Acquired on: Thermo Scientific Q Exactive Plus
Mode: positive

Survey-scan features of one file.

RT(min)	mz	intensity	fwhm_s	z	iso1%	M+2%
8.95	938.3998	5.2e5	4	2	109	-
8.95	751.7221	5.2e5	4	-	-	-
8.95	750.7206	4.6e5	3	-	-	-
8.96	267.1229	2.6e6	4	1	14	-
8.96	420.2460	2.0e6	3	2	40	-
8.96	335.1603	1.6e6	6	1	18	-
8.96	406.2486	1.2e6	3	-	-	-
8.96	856.5107	9.9e5	5	1	41	-
8.96	538.8067	6.8e5	7	2	49	-
8.96	249.1124	5.3e5	6	-	-	-
8.96	510.6343	4.9e5	6	3	77	-
8.96	516.3100	4.8e5	6	3	71	-
8.97	553.8301	3.6e6	6	2	48	-
8.97	545.3165	1.9e6	5	2	54	-
8.97	527.6608	1.7e6	5	3	82	-
8.97	379.5716	1.5e6	3	3	54	-
8.97	390.9226	1.4e6	3	3	53	-
8.97	373.8962	1.0e6	4	3	56	-
8.97	591.3838	9.7e5	3	2	48	-
8.97	1136.7000	8.0e5	3	1	61	17
8.97	385.2471	6.1e5	3	3	57	-
8.97	782.4739	5.0e5	6	2	80	-
8.97	521.9852	4.4e5	6	3	81	-
9.00	418.2127	1.6e6	4	1	27	-
9.00	303.1342	6.9e5	8	-	-	-
9.02	558.3247	7.2e5	3	2	50	-
9.02	285.1335	5.9e5	7	1	14	-
9.02	518.3351	5.6e5	4	2	48	-
9.06	542.3360	1.4e6	6	3	79	-
9.06	506.2231	7.8e5	10	1	24	-
9.06	620.3489	7.8e5	4	1	32	-
9.06	564.3017	5.3e5	5	1	31	-
9.07	405.5980	3.8e6	4	3	59	-
9.07	394.2471	3.2e6	3	3	60	-
9.07	399.9226	2.7e6	3	3	53	-
9.07	388.5716	2.2e6	3	3	59	-
9.07	569.3332	1.6e6	9	2	54	-
9.07	519.2434	1.5e6	4	1	21	-
9.07	613.3967	6.2e5	4	2	62	-
9.07	560.8199	5.9e5	8	2	54	-
9.07	536.6603	4.6e5	6	3	79	-
9.08	575.8433	3.1e6	6	2	58	-
9.08	444.2623	1.9e6	7	2	42	-
9.08	567.3299	1.7e6	6	2	58	-
9.10	442.2593	2.0e6	4	2	43	-
9.10	376.1427	1.6e6	3	1	15	-
9.10	900.5370	8.8e5	3	1	45	-
9.10	435.7491	8.5e5	5	2	36	-
9.10	428.2620	7.8e5	4	-	-	-
9.11	580.3375	4.9e5	4	2	61	-
9.12	557.0117	1.1e6	7	3	79	-
9.16	604.3663	3.7e6	4	2	60	-
9.16	321.1811	3.4e6	4	1	18	-
9.16	403.2469	3.1e6	4	3	57	-
9.16	591.3460	1.3e6	9	2	59	-
9.16	421.9250	4.5e5	3	-	-	-
9.18	597.8562	2.2e6	6	2	61	-
9.18	589.3429	1.4e6	5	2	63	-
9.18	410.2578	1.3e6	5	3	63	-
9.18	398.9067	5.2e5	5	3	54	-
9.18	404.5824	4.8e5	5	3	48	-
9.19	305.1862	1.0e6	5	1	19	-
9.19	418.2127	9.4e5	4	1	26	-
9.19	180.1019	7.0e5	5	-	-	-
9.19	468.3069	4.6e5	7	1	25	36
9.19	469.6311	4.5e5	9	3	67	-
9.20	188.0918	2.6e6	3	-	-	-
9.20	309.1182	1.5e6	3	-	-	-
9.20	443.2693	1.4e6	3	2	48	-
9.20	571.6870	1.1e6	6	3	83	-
9.20	96.4993	7.7e5	3	-	-	-
9.22	466.2754	2.1e6	7	2	43	-
9.22	464.2723	2.0e6	3	2	43	-
9.22	457.7620	8.9e5	6	2	44	-
9.22	944.5633	7.3e5	4	1	46	-
9.22	613.8609	6.8e5	8	1	12	-
9.22	562.3617	4.8e5	4	2	64	-
9.22	450.2749	4.7e5	3	-	-	-
9.23	550.2492	8.6e5	10	1	25	-
9.23	401.6980	4.6e5	4	2	40	-
9.24	184.1154	1.6e6	6	1	9	-
9.24	563.2699	1.0e6	5	1	29	-
9.24	664.3749	7.2e5	4	1	29	-
9.26	417.9225	4.2e6	3	3	68	-
9.26	626.3796	3.1e6	3	2	64	-
9.26	613.3593	1.3e6	9	1	22	-
9.27	424.9333	2.5e6	5	3	64	-
9.27	619.8694	1.8e6	7	2	63	-
9.27	413.5823	1.0e6	5	3	48	-
9.27	611.3563	9.8e5	6	2	63	-
9.27	419.2579	8.5e5	5	3	67	-
9.27	586.3623	8.3e5	6	3	63	-
9.27	407.9066	5.5e5	5	3	57	-
9.28	604.8458	4.5e5	7	2	48	-
9.30	422.2541	5.4e5	4	-	-	-
9.34	648.3922	2.4e6	4	2	66	-
9.34	486.2851	2.1e6	4	2	58	-
9.34	488.2882	1.8e6	7	2	50	-
9.34	458.9695	6.5e5	3	3	76	-
9.34	601.0376	5.1e5	8	3	90	-
